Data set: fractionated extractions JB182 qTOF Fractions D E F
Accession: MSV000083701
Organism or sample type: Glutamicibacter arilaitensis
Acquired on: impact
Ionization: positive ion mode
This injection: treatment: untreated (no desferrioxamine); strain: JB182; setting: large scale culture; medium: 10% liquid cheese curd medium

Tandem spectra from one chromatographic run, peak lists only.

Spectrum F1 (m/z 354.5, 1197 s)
273.4|4.2; 295.3|9.4; 311.0|2.5; 313.3|32.7; 314.3|15.8
314.9|9.1; 315.4|5.1; 329.1|8.6; 330.0|9.1; 331.3|100.0
331.8|35.7; 332.4|28.5; 333.0|14.6; 333.6|13.8; 334.1|6.0
334.5|2.7; 335.3|8.9; 336.0|3.3

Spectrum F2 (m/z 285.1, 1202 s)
201.1|22.8; 211.0|9.8; 214.1|12.2; 215.1|27.4; 223.2|30.9
227.0|24.9; 229.3|64.2; 233.2|18.5; 237.1|18.2; 239.7|27.6
243.0|13.4; 244.8|11.9; 247.2|100.0; 248.4|21.9; 265.2|62.2
267.2|37.6; 268.0|46.7; 284.9|16.6

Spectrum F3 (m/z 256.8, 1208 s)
200.0|31.0; 201.1|75.6; 209.7|28.8; 214.2|20.9; 215.2|26.5
219.1|79.7; 221.1|39.6; 222.1|23.2; 225.0|43.5; 227.1|32.1
228.1|90.5; 229.1|20.9; 233.9|37.4; 237.1|100.0; 238.1|21.0
239.1|65.7; 242.9|36.3; 255.1|19.6

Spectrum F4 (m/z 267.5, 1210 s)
201.2|3.4; 203.2|2.7; 207.2|11.3; 209.0|8.1; 219.1|2.5
231.3|10.6; 235.0|4.8; 237.2|5.9; 239.1|4.2; 247.3|11.4
248.3|9.5; 249.1|100.0; 250.1|19.3; 259.5|6.0

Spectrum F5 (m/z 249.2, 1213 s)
201.0|5.6; 203.0|17.8; 203.9|2.5; 207.0|2.4; 213.1|11.2
214.0|11.1; 219.1|4.1; 222.2|14.4; 229.1|24.9; 230.0|39.8
231.1|100.0; 232.1|23.7; 233.0|8.9; 246.5|5.0

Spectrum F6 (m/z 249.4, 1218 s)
201.3|5.4; 203.2|23.5; 204.9|4.3; 206.0|3.3; 207.2|7.5
213.1|11.6; 214.1|2.4; 219.1|18.9; 220.0|8.6; 221.2|9.1
222.9|5.1; 229.2|42.9; 230.0|9.7; 231.1|100.0; 232.2|76.0
234.8|6.1; 236.8|8.7; 249.1|6.1

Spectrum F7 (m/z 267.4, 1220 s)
207.2|12.6; 209.0|6.7; 213.0|5.2; 215.1|2.7; 219.2|3.2
220.2|6.7; 229.1|6.8; 231.1|5.4; 237.1|2.4; 239.1|3.1
247.1|11.8; 248.0|3.3; 249.2|100.0; 250.0|8.9; 257.2|8.0

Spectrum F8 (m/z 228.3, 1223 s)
200.1|2.9; 201.0|4.4; 201.9|9.0; 208.2|29.6; 209.0|100.0
210.1|11.1; 211.1|16.7; 212.1|18.6; 225.3|9.4

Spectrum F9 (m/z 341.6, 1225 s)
205.2|11.1; 223.0|17.9; 240.2|11.5; 242.1|18.0; 243.0|10.4
249.3|10.7; 267.1|90.8; 283.3|9.8; 285.1|100.0; 286.3|17.2
304.3|10.7; 305.0|45.2; 309.4|13.4; 312.0|14.4; 321.1|20.7
323.2|16.6; 327.1|28.8; 329.3|16.3

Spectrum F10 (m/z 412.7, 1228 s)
248.3|6.0; 265.2|28.7; 266.2|4.3; 276.0|3.4; 350.4|3.4
364.2|5.0; 366.3|16.7; 367.4|2.8; 394.3|100.0; 395.3|24.9

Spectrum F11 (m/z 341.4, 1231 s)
201.2|22.2; 215.1|33.8; 235.0|24.7; 239.0|31.6; 249.1|100.0
253.2|24.4; 264.4|49.0; 267.1|43.1; 270.1|31.9; 285.2|74.5
286.1|33.3; 316.6|58.5; 321.3|93.3; 322.2|71.7; 323.4|40.8
325.0|32.4; 329.2|48.6; 335.0|52.9

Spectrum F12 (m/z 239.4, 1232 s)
201.0|22.0; 202.1|24.9; 203.1|15.2; 204.1|4.6; 207.0|19.3
209.1|100.0; 210.2|19.9; 210.5|3.5; 219.1|59.4; 220.0|14.6
221.1|95.5; 221.9|5.1; 226.0|7.8

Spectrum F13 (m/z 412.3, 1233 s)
219.2|14.0; 265.2|48.1; 266.2|9.0; 267.2|22.6; 313.4|16.0
342.4|52.1; 347.3|19.7; 351.1|22.0; 365.4|35.1; 366.3|31.4
367.2|50.2; 368.1|33.1; 388.3|7.7; 394.5|100.0; 395.4|29.8
412.0|17.2

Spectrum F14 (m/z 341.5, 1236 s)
214.2|14.8; 215.0|18.8; 229.1|55.3; 240.3|25.3; 247.4|10.1
265.3|12.7; 267.3|76.6; 273.3|14.1; 280.2|15.0; 283.7|18.4
285.3|100.0; 302.8|18.5; 306.0|52.6; 321.0|52.2; 322.2|36.3
323.2|11.6; 325.8|68.8; 326.3|10.6

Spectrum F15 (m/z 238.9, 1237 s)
209.1|100.0; 210.0|3.7; 211.1|4.1; 219.2|29.4; 220.1|14.1
221.1|51.8; 222.2|14.3; 236.8|2.1

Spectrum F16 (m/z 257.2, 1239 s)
209.0|19.9; 210.1|8.9; 211.0|21.2; 213.1|7.2; 214.3|11.6
215.3|17.7; 219.0|42.9; 219.4|7.7; 220.3|11.4; 221.2|15.2
234.0|10.6; 237.1|100.0; 238.1|9.9; 239.0|73.4; 240.1|6.2
241.1|16.6; 242.8|6.9; 257.2|24.2

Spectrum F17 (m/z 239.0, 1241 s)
200.1|7.6; 201.1|36.2; 203.1|4.7; 204.3|2.8; 207.0|5.2
209.1|100.0; 210.1|3.8; 219.1|54.5; 220.1|8.5; 221.1|52.0
221.9|6.4; 223.1|5.7; 236.9|3.5

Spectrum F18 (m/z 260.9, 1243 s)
201.1|20.6; 204.0|11.9; 205.0|5.0; 214.2|31.8; 215.2|17.6
215.9|6.9; 217.3|6.9; 218.1|3.7; 220.3|10.5; 226.8|100.0
229.9|3.7; 231.1|23.4; 237.0|3.3; 241.1|29.0; 242.1|44.7
243.2|78.1; 246.9|10.0

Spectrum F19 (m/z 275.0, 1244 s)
201.1|72.9; 203.0|9.7; 212.1|9.4; 213.1|23.8; 215.0|36.9
216.9|5.9; 219.2|69.6; 227.1|10.2; 229.1|30.2; 231.1|9.9
233.1|19.1; 236.9|10.7; 238.2|85.7; 245.3|9.9; 255.1|100.0
256.1|33.4; 257.1|96.3; 258.1|21.1

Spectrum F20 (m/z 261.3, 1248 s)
200.0|34.6; 200.9|32.9; 205.0|11.1; 209.0|9.5; 213.1|14.6
215.1|100.0; 216.1|5.8; 217.1|22.9; 218.0|8.2; 229.0|9.6
230.2|12.3; 231.1|28.7; 234.0|33.4; 239.0|19.9; 241.0|45.3
243.0|94.3; 245.7|27.7; 258.9|21.4

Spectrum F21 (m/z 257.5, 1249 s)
202.0|18.1; 209.2|15.1; 211.0|19.3; 212.1|4.0; 212.9|15.6
219.2|13.8; 223.5|15.0; 225.8|10.6; 227.2|9.1; 228.0|10.5
228.8|6.6; 231.2|24.3; 237.1|100.0; 239.1|54.1; 240.1|19.9
244.1|17.4; 244.7|9.5; 257.2|6.2

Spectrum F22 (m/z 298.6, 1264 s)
241.5|100.0; 257.0|36.0; 281.9|56.2; 285.2|10.5

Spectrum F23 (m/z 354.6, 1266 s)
203.1|4.4; 295.2|7.5; 309.0|20.2; 313.2|27.4; 314.0|20.6
314.6|10.9; 329.8|15.6; 331.4|100.0; 332.3|56.2; 333.2|33.7
333.6|11.7; 333.9|4.3; 335.1|38.9; 337.3|15.9; 337.9|7.2
350.3|6.9; 350.9|4.8; 352.4|5.9

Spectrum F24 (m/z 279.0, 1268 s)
201.0|12.1; 202.0|20.9; 217.0|13.3; 218.9|100.0; 221.1|37.2
233.0|2.8; 238.0|3.7; 242.1|4.7; 259.0|6.4; 261.1|3.4
262.9|28.4

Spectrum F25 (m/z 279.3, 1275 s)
201.0|23.8; 204.9|4.8; 219.0|100.0; 220.9|7.3; 235.1|32.0
237.0|4.9; 244.0|3.7; 253.0|4.2; 259.2|5.9; 261.3|18.4
262.1|6.6; 263.3|8.0

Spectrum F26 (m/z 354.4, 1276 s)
237.0|3.6; 289.6|5.3; 296.3|2.9; 313.2|26.8; 313.7|9.4
314.3|13.2; 315.4|5.2; 315.9|5.0; 329.2|21.4; 331.3|100.0
332.1|49.9; 332.9|19.7; 333.5|7.3; 334.4|4.2; 338.1|3.2
338.6|2.6; 349.0|5.0; 351.5|3.9

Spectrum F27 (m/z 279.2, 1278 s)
201.0|12.5; 202.1|3.0; 205.1|18.4; 217.3|9.8; 219.1|100.0
221.1|10.3; 223.2|7.0; 244.1|16.1; 259.1|7.9; 262.0|4.5

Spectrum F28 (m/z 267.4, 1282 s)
209.1|7.7; 210.8|6.5; 221.8|3.1; 223.1|4.6; 224.1|8.6
231.1|38.2; 237.1|12.9; 247.1|17.2; 249.2|100.0; 250.2|10.3
251.0|7.1

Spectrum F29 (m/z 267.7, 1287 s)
203.0|2.6; 206.8|2.9; 207.3|3.1; 209.0|12.7; 210.0|2.2
220.8|3.0; 229.1|7.2; 231.0|3.4; 237.0|10.7; 240.3|2.5
248.2|4.6; 249.2|100.0; 250.1|9.3; 251.2|3.7; 257.4|5.8

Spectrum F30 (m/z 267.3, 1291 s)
201.2|7.0; 209.0|16.5; 212.1|3.7; 225.1|11.2; 231.3|10.5
235.1|13.3; 237.1|3.0; 247.1|5.5; 248.1|21.4; 249.2|100.0
250.2|18.8
